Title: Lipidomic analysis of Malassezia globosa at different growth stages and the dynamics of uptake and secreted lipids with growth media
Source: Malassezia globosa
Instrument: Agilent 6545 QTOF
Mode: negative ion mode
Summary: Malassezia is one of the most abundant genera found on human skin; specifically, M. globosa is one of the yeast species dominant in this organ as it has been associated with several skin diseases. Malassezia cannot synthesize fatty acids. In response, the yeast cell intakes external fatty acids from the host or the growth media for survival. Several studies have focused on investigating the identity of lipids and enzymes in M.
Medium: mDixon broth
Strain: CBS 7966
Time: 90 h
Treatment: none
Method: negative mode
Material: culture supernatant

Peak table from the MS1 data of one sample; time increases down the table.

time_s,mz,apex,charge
5,105.018,9.6e2,-
7,176.020,1.1e3,-
10,121.041,1.2e3,-
11,134.877,9.5e2,-
13,146.965,1.0e3,-
14,174.828,1.3e3,-
21,205.013,1.8e3,-
25,104.997,1.2e3,-
28,983.994,1.1e3,-
28,153.016,9.7e2,-
28,132.013,2.5e3,-
28,116.025,1.6e3,-
30,107.025,1.4e3,-
31,114.936,1.0e3,-
32,171.831,2.0e3,-
33,255.233,9.5e2,-
34,179.014,9.6e2,-
35,163.908,1.2e3,-
35,151.021,1.0e3,-
35,221.025,9.5e2,-
36,220.029,1.1e3,-
36,105.017,1.1e3,-
40,155.874,2.1e3,-
40,608.931,2.2e3,-
40,1485.829,1.5e3,1
40,121.041,1.3e3,-
40,1205.640,1.2e3,1
40,1249.667,1.2e3,1
40,957.516,1.1e3,1
40,180.973,1.1e3,-
40,203.093,1.0e3,-
40,684.911,1.0e3,-
40,1161.615,9.8e2,1
40,1293.689,9.5e2,1
41,807.424,1.8e3,-
41,157.871,1.8e3,-
41,634.931,1.7e3,1
41,754.863,1.7e3,-
41,648.945,1.7e3,1
41,662.870,1.1e3,-
41,774.907,1.1e3,-
41,1529.856,1.0e3,1
41,834.874,1.0e3,-
41,956.973,9.8e2,-
41,1441.802,2.2e3,1
41,216.935,1.5e3,-
41,742.879,1.3e3,1
41,648.856,1.3e3,1
41,938.883,1.2e3,1
41,957.969,1.2e3,-
41,326.189,1.2e3,-
41,895.477,1.2e3,1
41,218.932,1.1e3,-
41,680.881,1.1e3,-
41,860.870,9.4e2,1
41,668.898,2.8e3,1
41,694.897,2.3e3,1
41,763.398,2.1e3,-
41,719.373,2.0e3,1
41,708.912,1.9e3,1
41,622.946,1.6e3,1
41,1001.541,1.6e3,1
41,199.022,1.5e3,-
41,119.025,1.4e3,-
41,851.451,1.4e3,-
41,216.006,1.3e3,-
41,631.321,1.2e3,1
41,622.856,1.1e3,-
41,835.871,9.5e2,1
42,682.913,2.1e3,1
42,182.988,1.2e3,-
42,408.922,1.1e3,-
42,142.041,1.0e3,-
42,924.870,9.5e2,1
42,675.347,1.7e3,1
42,200.989,1.4e3,-
42,157.012,1.4e3,-
42,115.921,1.1e3,-
42,728.864,1.5e3,-
42,609.933,1.3e3,1
42,311.106,1.3e3,-
42,654.882,1.2e3,-
42,940.883,1.0e3,-
42,768.878,1.0e3,-
43,311.170,2.7e3,1
43,131.035,1.8e3,-
43,168.963,1.5e3,-
43,636.872,1.1e3,-
43,275.972,1.1e3,-
43,321.005,1.0e3,-
43,808.430,9.5e2,-
43,339.201,2.4e3,-
43,287.044,1.8e3,-
43,113.024,1.7e3,-
43,258.065,1.6e3,-
43,184.042,1.1e3,-
43,345.098,2.6e3,-
43,303.087,2.4e3,-
43,327.048,1.9e3,-
43,466.998,1.8e3,-
